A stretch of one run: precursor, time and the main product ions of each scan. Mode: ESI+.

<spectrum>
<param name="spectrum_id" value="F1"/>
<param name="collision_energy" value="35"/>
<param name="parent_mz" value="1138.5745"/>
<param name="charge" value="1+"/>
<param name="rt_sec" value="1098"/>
<mz>1081.6714 1078.5813 958.4882 940.4414 898.5886</mz>
<h>43 36 999 23 21</h>
</spectrum>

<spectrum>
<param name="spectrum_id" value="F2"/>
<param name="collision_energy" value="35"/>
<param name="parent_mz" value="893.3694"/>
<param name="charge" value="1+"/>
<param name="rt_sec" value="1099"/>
<mz>875.1068 870.3893 830.9493 821.0489 783.2283 761.0223 731.1036 714.3156 713.0477 620.4643 562.8262 541.9088 492.5667 479.0252 464.9860 406.9619 402.7447 330.1900</mz>
<h>999 481 449 277 170 837 337 114 370 323 985 347 304 206 122 457 430 99</h>
</spectrum>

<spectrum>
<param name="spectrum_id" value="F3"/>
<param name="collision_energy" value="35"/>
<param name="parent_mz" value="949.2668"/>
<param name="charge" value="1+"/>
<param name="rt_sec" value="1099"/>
<mz>930.4415 787.1313 479.1222 317.0969 302.0934</mz>
<h>51 999 219 766 64</h>
</spectrum>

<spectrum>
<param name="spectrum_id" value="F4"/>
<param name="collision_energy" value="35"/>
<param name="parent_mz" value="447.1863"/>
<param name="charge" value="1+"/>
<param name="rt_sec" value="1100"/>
<mz>429.1646 401.2360 373.2974 365.6608 362.3193 349.2121 348.2772 345.2360 328.0712 323.0673 319.7051 315.1262 295.8637 284.9818 266.0732 254.9867 254.1682 236.1561</mz>
<h>999 70 91 167 76 100 105 70 70 122 98 80 76 167 81 68 197 167</h>
</spectrum>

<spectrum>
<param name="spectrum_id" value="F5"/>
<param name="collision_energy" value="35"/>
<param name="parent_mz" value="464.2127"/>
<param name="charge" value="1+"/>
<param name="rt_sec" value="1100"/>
<mz>446.3471 324.9395 289.0091 284.8916 270.9945 267.0010 249.0616 231.1129 219.0538 203.1855 201.1805 189.1255 185.1556 162.9156 145.1166</mz>
<h>83 439 59 999 45 34 84 134 42 21 33 39 28 201 147</h>
</spectrum>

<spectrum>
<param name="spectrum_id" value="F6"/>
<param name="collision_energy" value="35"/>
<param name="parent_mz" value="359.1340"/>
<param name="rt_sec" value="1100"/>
<mz>349.8391 342.3801 341.2364 323.1767 315.2173 314.0587 313.0970 305.3015 288.9282 281.0172 269.2853 263.1470 261.1171 251.2858 239.1061 197.0727 179.1606 155.1207</mz>
<h>58 85 999 182 35 76 55 38 31 27 78 40 36 38 32 737 32 82</h>
</spectrum>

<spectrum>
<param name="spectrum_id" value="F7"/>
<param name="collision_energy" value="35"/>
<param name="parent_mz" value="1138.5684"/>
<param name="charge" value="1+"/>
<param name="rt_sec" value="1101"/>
<mz>1121.6233 1081.5115 1080.7225 1079.7754 1078.3834 1022.8292 958.4148 940.4219 813.3444 796.6025 736.4719 719.2836 605.4240 443.3230</mz>
<h>63 95 57 41 53 27 999 32 27 149 31 30 21 67</h>
</spectrum>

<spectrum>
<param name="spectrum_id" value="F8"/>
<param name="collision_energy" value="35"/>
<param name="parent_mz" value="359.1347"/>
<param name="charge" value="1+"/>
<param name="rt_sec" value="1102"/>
<mz>345.1590 342.3446 341.2164 323.1271 321.8755 315.0457 314.0947 313.2836 299.1122 261.2435 260.0955 257.2135 242.9822 239.1695 228.2085 221.1127 197.1523 154.9583</mz>
<h>35 84 999 161 27 71 49 87 27 28 30 27 23 63 54 37 489 92</h>
</spectrum>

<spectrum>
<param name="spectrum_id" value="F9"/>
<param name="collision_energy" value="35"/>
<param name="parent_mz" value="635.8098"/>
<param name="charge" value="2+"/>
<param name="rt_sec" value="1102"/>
<mz>730.6797 618.4404 617.3672 603.2002 575.3392 554.1689 548.7905 486.2285 474.3444 473.2379 460.2151 459.3036 423.2686 415.1841 397.3994 395.2846 297.1942 221.1642</mz>
<h>166 433 999 330 392 599 216 477 332 172 173 333 223 347 243 187 188 320</h>
</spectrum>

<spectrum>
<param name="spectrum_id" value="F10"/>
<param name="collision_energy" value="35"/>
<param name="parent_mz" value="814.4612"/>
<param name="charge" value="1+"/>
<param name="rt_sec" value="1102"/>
<mz>754.4424 634.3627 616.3642 605.3486 574.3281 557.3640</mz>
<h>20 999 28 58 276 25</h>
</spectrum>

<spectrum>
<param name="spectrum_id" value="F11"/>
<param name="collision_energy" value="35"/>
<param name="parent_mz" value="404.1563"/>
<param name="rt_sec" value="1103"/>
<mz>386.0726 360.1857 358.6843 241.9720 225.0655 207.1067 179.9269</mz>
<h>69 28 26 91 999 446 24</h>
</spectrum>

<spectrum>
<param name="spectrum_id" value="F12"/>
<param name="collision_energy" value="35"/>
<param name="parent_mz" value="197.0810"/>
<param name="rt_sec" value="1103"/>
<mz>179.0965 155.0635 139.1283</mz>
<h>212 999 71</h>
</spectrum>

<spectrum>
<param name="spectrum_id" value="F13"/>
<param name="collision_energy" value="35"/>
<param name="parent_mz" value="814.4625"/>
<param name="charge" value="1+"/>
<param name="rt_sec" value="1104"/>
<mz>754.3945 634.3327 616.3160 605.1896 574.4080 557.3663</mz>
<h>20 999 27 70 250 27</h>
</spectrum>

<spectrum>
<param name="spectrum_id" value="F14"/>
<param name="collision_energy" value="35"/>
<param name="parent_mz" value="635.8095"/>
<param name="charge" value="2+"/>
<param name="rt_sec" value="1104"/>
<mz>777.1982 618.4531 617.2951 606.3754 605.2097 603.2691 575.4689 560.1185 545.0639 500.1232 474.1389 473.2205 423.0353 417.0182 415.1862 397.2891 357.3381 221.1156</mz>
<h>93 198 999 92 77 60 726 58 68 71 154 72 110 52 62 129 75 146</h>
</spectrum>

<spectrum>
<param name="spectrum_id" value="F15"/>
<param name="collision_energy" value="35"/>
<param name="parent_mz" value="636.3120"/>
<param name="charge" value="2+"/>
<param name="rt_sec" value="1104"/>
<mz>895.5579 618.4188 617.6343 604.5920 601.3623 600.6096 579.7154 576.3230 575.1420 554.7418 487.4941 474.2356 460.3551 456.0375 442.3232 418.3297 398.0497 221.3192</mz>
<h>84 999 561 156 96 185 87 266 228 109 83 127 168 92 87 117 88 128</h>
</spectrum>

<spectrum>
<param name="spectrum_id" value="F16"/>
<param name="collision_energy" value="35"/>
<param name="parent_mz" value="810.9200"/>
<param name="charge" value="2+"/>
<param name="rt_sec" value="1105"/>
<mz>1222.6018 1221.5779 1165.5094 1164.5635 1066.4390 1065.4076 994.5274 793.8423 793.0881 788.0035 737.3897 736.5623 727.9930 722.6395 680.8986 680.0370 665.9639 308.1970</mz>
<h>29 92 92 169 44 89 47 26 84 204 99 999 52 142 60 506 140 32</h>
</spectrum>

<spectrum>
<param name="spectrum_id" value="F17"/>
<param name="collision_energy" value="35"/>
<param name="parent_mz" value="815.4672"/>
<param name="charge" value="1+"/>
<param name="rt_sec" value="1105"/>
<mz>755.3408 635.3832 634.5316 617.4355 606.2911 605.3183 575.3893 574.2751 558.3534</mz>
<h>31 999 262 21 54 33 194 54 24</h>
</spectrum>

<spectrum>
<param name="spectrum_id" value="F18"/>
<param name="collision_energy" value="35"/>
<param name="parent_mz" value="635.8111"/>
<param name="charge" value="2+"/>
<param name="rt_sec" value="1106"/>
<mz>618.3331 617.2918 606.1969 603.3806 590.2686 575.3284 569.3414 554.3445 545.0108 474.4198 473.2257 459.1210 424.2833 423.3080 415.3337 413.4836 397.1872 221.0887</mz>
<h>307 999 48 69 38 665 34 40 64 81 84 42 50 32 55 37 133 62</h>
</spectrum>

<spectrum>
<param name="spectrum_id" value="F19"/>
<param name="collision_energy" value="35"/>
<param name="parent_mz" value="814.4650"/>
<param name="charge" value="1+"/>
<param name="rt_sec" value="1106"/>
<mz>754.3805 634.3946 616.3818 605.2273 574.3426 557.4116</mz>
<h>20 999 29 74 244 23</h>
</spectrum>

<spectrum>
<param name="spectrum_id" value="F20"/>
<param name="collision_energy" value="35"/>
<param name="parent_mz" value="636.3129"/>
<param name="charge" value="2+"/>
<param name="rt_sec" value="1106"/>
<mz>808.6684 618.5532 617.5974 609.4750 604.3222 599.9701 576.4076 575.3992 561.6179 548.1592 545.3105 518.2585 506.9167 505.9072 475.2739 474.2103 398.2831 397.3060</mz>
<h>93 999 955 59 103 86 326 143 92 74 63 69 159 61 102 192 82 67</h>
</spectrum>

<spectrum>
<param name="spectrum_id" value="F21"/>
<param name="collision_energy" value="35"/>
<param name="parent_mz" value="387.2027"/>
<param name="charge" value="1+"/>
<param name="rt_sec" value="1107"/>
<mz>378.2622 369.1489 355.0931 351.2874 341.1707 296.2374 286.6863 249.1073 225.0655 207.0406 206.0205 203.1546 189.1108 179.1644 161.1893 147.1686 135.0753 133.0225</mz>
<h>29 350 25 108 138 26 22 26 999 305 30 38 126 41 43 35 41 24</h>
</spectrum>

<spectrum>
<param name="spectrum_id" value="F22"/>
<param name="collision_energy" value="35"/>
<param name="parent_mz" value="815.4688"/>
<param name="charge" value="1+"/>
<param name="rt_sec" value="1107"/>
<mz>755.2584 635.3837 634.5294 617.4565 606.2933 575.3342 574.3103 558.3948</mz>
<h>39 999 298 33 46 187 45 24</h>
</spectrum>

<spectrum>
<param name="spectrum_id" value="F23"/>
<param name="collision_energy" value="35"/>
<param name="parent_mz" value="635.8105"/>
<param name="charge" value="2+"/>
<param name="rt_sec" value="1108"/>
<mz>801.2646 618.3878 617.3265 599.1978 575.4639 540.4500 482.3932 481.1608 474.1312 473.2051 465.2717 460.2926 459.1570 423.3600 415.2462 397.2664 256.0076 221.2304</mz>
<h>77 228 999 60 621 45 65 42 101 72 54 44 47 128 95 155 58 145</h>
</spectrum>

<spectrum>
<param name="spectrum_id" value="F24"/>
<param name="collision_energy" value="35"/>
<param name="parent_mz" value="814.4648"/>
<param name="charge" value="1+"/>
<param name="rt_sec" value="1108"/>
<mz>754.4099 634.3193 616.4536 605.3685 574.3058 557.4449</mz>
<h>23 999 30 66 247 28</h>
</spectrum>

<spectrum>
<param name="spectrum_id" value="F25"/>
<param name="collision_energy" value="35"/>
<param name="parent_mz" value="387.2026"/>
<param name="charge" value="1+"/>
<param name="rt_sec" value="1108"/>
<mz>378.4374 369.0997 351.0500 341.2711 333.1375 267.0928 224.9653 207.0215 189.1873 179.0493 171.1216 147.1196 137.1436 135.1552 123.0254</mz>
<h>27 488 197 22 70 46 999 414 79 24 36 47 131 27 49</h>
</spectrum>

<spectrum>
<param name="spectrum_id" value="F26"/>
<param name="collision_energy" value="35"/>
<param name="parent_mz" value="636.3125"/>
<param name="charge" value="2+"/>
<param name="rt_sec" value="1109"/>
<mz>825.2059 802.1674 624.3958 618.1974 601.4605 600.1998 578.0883 554.8594 546.2208 536.4474 514.0438 482.7070 475.0892 474.4377 473.6958 471.4346 246.9892 242.9325</mz>
<h>117 113 130 999 112 245 116 217 152 198 111 111 104 127 151 204 104 110</h>
</spectrum>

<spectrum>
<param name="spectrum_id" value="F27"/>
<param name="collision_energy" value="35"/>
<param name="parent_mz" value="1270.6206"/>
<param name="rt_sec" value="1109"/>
<mz>1090.4463 1072.4531</mz>
<h>999 35</h>
</spectrum>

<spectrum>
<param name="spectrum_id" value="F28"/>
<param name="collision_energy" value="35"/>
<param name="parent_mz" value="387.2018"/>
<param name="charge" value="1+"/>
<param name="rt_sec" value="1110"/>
<mz>369.1465 351.1781 341.0810 333.1708 225.1011 211.1950 207.0930 189.2061 149.1919</mz>
<h>999 628 32 146 951 20 340 51 47</h>
</spectrum>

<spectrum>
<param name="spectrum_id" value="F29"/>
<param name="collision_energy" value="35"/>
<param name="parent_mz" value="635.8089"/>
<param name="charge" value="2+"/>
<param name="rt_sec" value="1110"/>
<mz>618.4200 617.2756 600.1206 554.3799 487.2363 482.4061 481.2384 474.2148 473.2436 465.3738 459.1627 439.9499 437.3087 423.1423 415.3045 397.2243 395.3509 221.0997</mz>
<h>162 999 67 236 95 211 90 70 99 110 92 69 104 138 159 175 71 181</h>
</spectrum>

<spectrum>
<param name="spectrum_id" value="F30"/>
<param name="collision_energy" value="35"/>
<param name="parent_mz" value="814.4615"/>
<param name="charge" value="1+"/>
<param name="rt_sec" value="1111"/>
<mz>754.4328 634.3604 605.1611 574.4073</mz>
<h>22 999 42 243</h>
</spectrum>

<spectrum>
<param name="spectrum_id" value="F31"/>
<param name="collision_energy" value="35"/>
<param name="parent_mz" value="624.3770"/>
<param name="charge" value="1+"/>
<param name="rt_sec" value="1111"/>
<mz>606.3025</mz>
<h>999</h>
</spectrum>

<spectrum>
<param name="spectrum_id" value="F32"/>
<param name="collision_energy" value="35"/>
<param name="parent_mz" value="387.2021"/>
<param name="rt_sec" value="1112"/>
<mz>369.1506 351.0766 333.1881 266.9119 225.0932 207.2026 189.1770 149.1385</mz>
<h>999 600 98 38 610 251 34 23</h>
</spectrum>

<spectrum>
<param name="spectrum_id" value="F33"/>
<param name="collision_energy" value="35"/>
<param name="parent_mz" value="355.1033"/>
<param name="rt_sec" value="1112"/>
<mz>345.7784 337.0940 327.1116 310.0248 309.3033 284.8457 273.2620 267.1218 233.2103 221.1016 210.1187 179.0368 163.0697 159.0806 141.0783 127.1190 122.9673 105.0089</mz>
<h>235 319 86 349 282 122 62 81 111 217 96 999 957 78 68 74 86 77</h>
</spectrum>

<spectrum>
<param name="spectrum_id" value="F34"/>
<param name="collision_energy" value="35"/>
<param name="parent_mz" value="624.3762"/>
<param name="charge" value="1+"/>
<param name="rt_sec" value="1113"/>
<mz>606.3960</mz>
<h>999</h>
</spectrum>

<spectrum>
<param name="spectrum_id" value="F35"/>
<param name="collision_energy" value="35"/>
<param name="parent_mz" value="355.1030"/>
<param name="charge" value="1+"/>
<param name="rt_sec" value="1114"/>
<mz>337.0758 325.0998 319.1949 311.1477 310.0488 309.2113 293.9684 282.8235 233.2293 221.1465 215.0703 199.0730 179.1079 177.1281 169.0161 163.1479 123.1511 104.9441</mz>
<h>411 139 301 100 595 116 100 182 97 263 95 70 999 184 104 598 76 160</h>
</spectrum>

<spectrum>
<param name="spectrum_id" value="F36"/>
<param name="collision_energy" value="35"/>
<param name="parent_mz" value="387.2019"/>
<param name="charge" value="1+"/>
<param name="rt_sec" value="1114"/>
<mz>369.1637 351.1018 333.1798 225.0784 207.0346 149.1060 123.1619</mz>
<h>999 551 200 614 227 26 133</h>
</spectrum>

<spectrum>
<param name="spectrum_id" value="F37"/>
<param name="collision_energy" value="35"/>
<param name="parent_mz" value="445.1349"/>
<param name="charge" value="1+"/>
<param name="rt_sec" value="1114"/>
<mz>435.6888 427.2942 426.3567 409.1412 401.3933 398.6676 391.2333 363.9754 355.1158 353.0662 335.2219 314.3073 299.0894 273.7571 273.0442 269.2054 263.9572 176.9886</mz>
<h>374 999 393 122 131 284 213 203 123 492 285 183 118 169 140 358 150 264</h>
</spectrum>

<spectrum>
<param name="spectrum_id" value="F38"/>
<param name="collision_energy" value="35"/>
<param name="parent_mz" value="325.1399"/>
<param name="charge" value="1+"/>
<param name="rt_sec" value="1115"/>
<mz>307.1193 191.1255</mz>
<h>999 152</h>
</spectrum>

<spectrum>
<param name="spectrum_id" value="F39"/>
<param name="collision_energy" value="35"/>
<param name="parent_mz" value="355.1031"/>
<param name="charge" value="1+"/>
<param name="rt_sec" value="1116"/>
<mz>337.1790 319.2360 309.9880 221.1195 215.2125 193.0079 179.0541 163.0562 145.0846 105.1108</mz>
<h>42 56 77 64 22 84 134 999 36 23</h>
</spectrum>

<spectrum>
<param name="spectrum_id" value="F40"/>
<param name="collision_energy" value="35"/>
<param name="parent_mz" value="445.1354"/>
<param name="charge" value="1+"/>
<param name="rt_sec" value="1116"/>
<mz>436.3839 435.7086 428.2808 427.2752 422.6617 401.3578 399.2317 364.0654 353.0176 328.3096 314.0262 311.2956 283.0963 269.1021 261.0895 255.2439 247.2439 177.0473</mz>
<h>272 156 111 655 107 205 208 289 999 125 195 112 134 229 144 166 128 452</h>
</spectrum>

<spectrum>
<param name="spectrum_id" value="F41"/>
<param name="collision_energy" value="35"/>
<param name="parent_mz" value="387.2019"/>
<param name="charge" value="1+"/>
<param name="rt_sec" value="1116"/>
<mz>369.0790 351.1845 333.1022 267.1080 225.1407 207.2119 189.1935</mz>
<h>999 527 128 26 544 249 33</h>
</spectrum>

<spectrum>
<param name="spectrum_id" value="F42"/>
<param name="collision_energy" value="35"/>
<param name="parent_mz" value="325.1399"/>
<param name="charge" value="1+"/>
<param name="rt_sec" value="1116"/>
<mz>307.1516 269.2823 268.1877 191.1474</mz>
<h>999 20 21 136</h>
</spectrum>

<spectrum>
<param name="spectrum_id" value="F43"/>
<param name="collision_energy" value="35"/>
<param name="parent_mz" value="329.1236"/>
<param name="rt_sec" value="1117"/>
<mz>315.3684 312.0332 311.1397 292.8766 286.1533 285.3195 256.2625 252.9669 251.0943 248.1911 187.2014 176.9707 166.9285 165.1558 162.9124 149.1158 145.0142 121.1452</mz>
<h>94 267 455 242 246 203 101 999 536 135 94 95 670 126 283 116 155 420</h>
</spectrum>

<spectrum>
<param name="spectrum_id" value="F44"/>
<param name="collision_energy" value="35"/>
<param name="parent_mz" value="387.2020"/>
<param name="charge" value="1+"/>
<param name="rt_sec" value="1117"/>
<mz>369.1073 351.1180 333.2219 267.1440 225.0574 207.1151 189.1560</mz>
<h>999 500 180 36 624 466 34</h>
</spectrum>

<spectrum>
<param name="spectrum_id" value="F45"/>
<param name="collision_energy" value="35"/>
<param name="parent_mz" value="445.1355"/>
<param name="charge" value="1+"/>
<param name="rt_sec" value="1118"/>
<mz>435.7044 427.3390 417.5008 415.0080 409.9356 404.1700 401.2753 375.7258 357.9240 356.9157 353.0014 348.1980 346.0892 299.1837 283.2039 268.9244 249.3152 177.2132</mz>
<h>148 561 128 129 193 128 110 118 165 152 859 102 112 114 130 532 75 999</h>
</spectrum>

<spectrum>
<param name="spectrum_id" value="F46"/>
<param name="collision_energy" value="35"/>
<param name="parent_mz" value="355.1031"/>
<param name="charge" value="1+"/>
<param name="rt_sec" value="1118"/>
<mz>337.0389 323.1611 319.1340 313.3197 312.0853 309.9475 301.0081 291.0203 263.1395 221.1514 215.0629 197.1470 179.1667 169.1810 163.0860 141.0838 123.1432 105.1019</mz>
<h>316 76 292 45 36 370 45 37 119 477 209 51 999 56 307 64 58 128</h>
</spectrum>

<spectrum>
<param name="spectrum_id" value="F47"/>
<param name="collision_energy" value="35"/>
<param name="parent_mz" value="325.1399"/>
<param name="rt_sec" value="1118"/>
<mz>307.1360 269.1977 268.0880 204.1519 191.1045</mz>
<h>999 53 39 64 136</h>
</spectrum>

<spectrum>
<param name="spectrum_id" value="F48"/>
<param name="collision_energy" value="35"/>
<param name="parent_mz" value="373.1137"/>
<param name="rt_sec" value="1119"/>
<mz>356.2995 355.2551 351.0373 329.0574 328.2732 324.8476 310.9828 302.2144 301.3603 291.6975 283.7241 260.2080 242.2110 225.2029 214.2188 197.0466 168.9812 164.2010</mz>
<h>118 459 37 81 64 42 31 33 44 31 44 37 999 187 65 40 36 126</h>
</spectrum>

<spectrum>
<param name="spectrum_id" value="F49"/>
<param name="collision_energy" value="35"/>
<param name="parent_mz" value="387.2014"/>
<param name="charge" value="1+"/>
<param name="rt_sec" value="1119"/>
<mz>369.1029 368.4409 367.1910 351.1664 341.0476 333.0466 297.9309 270.1711 224.9802 207.0909 189.1123 165.1334 161.1971 151.1702 149.1395</mz>
<h>700 101 22 302 51 60 20 25 668 999 102 28 39 21 51</h>
</spectrum>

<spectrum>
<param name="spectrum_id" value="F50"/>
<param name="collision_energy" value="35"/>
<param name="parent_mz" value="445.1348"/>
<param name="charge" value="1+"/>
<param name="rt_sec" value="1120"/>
<mz>427.4324 417.2489 415.4031 413.2408 398.3981 391.0726 381.1685 374.3029 364.0864 355.9524 353.1110 342.7140 313.1118 283.0966 273.8706 268.8402 177.1151 170.1821</mz>
<h>797 397 275 387 340 380 357 240 397 274 999 421 256 532 865 413 268 256</h>
</spectrum>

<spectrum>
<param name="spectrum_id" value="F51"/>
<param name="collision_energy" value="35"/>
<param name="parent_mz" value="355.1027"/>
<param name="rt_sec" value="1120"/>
<mz>345.8520 337.1865 326.9960 323.3382 319.1896 310.0543 263.2195 221.1426 215.0891 201.0237 197.0138 193.1655 179.1518 169.2131 163.0950 159.1807 141.1574 123.0975</mz>
<h>327 383 73 57 241 610 160 314 121 45 70 53 999 60 434 44 48 78</h>
</spectrum>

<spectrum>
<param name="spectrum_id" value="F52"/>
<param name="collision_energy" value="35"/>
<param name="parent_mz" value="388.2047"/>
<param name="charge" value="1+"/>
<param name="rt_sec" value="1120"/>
<mz>379.4214 376.1966 371.2389 370.0540 369.0733 357.7842 352.1169 341.9026 334.1445 296.1216 272.1438 253.9526 226.1778 212.0844 208.2158 194.0962 149.1809 120.1277</mz>
<h>106 73 281 999 65 37 222 66 43 129 33 51 167 280 238 365 48 108</h>
</spectrum>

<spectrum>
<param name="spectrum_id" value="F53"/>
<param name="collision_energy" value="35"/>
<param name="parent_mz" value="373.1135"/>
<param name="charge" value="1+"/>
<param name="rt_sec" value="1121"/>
<mz>364.8958 363.9303 355.0915 336.2157 329.8166 328.9557 323.3765 316.3604 308.2668 296.3247 283.0729 271.7745 254.1043 248.2272 242.0703 225.0961 218.2526 164.1508</mz>
<h>196 225 741 105 216 770 709 104 490 82 92 112 282 556 999 100 117 316</h>
</spectrum>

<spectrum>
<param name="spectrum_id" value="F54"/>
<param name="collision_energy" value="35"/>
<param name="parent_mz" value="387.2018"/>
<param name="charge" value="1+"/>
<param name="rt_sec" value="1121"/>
<mz>378.2183 368.9832 367.6778 351.0779 338.9953 333.1678 299.2095 267.0546 233.1930 224.9613 207.0771 189.1705 149.1375 145.0951 135.0827</mz>
<h>63 680 74 241 47 37 27 22 35 546 999 85 53 27 30</h>
</spectrum>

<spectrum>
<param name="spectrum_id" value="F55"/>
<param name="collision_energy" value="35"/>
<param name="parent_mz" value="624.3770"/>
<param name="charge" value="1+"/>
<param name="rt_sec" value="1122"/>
<mz>606.3550</mz>
<h>999</h>
</spectrum>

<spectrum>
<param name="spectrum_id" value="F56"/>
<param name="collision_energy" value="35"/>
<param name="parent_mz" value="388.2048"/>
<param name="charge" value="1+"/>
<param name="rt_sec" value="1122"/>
<mz>379.1615 371.3371 370.0676 359.8426 352.1891 342.1969 316.2766 296.0552 290.0076 268.1879 267.1302 254.1371 226.0785 212.0726 208.1340 207.0706 194.1163 120.0794</mz>
<h>71 418 999 44 115 46 81 162 38 36 51 101 136 258 143 127 567 52</h>
</spectrum>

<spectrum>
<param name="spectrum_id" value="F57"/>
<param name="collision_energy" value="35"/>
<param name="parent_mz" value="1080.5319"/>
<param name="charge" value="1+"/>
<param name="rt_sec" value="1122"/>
<mz>1062.4004 948.3662 930.5234 918.4407 900.4553 786.3385 768.3365 738.3797 624.2965 606.3558 462.3552 444.2929 426.4711</mz>
<h>999 99 271 47 99 26 81 26 73 392 72 706 67</h>
</spectrum>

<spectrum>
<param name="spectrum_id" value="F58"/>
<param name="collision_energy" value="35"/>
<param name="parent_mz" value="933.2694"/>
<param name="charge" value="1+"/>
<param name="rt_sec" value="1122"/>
<mz>771.0823 479.1658 463.1471 317.1419 302.2303 301.1293</mz>
<h>999 150 54 540 36 136</h>
</spectrum>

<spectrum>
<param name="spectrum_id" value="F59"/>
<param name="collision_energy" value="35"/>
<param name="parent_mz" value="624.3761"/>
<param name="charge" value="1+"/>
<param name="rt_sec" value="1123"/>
<mz>606.3349</mz>
<h>999</h>
</spectrum>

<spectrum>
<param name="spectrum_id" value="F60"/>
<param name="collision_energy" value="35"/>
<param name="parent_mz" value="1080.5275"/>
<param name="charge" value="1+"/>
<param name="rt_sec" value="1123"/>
<mz>1062.4517 948.3068 930.4988 918.4452 900.4624 786.2941 768.5297 624.3159 606.3785 588.1663 462.2287 444.3215 426.3124</mz>
<h>999 92 261 38 71 35 62 76 359 22 89 593 67</h>
</spectrum>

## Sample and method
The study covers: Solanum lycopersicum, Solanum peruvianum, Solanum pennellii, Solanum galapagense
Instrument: LTQ-FT (Thermo Fisher Scientific)
Run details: organism: Solanum peruvianum; tissue: fruit; cultivar: LA0372
Study: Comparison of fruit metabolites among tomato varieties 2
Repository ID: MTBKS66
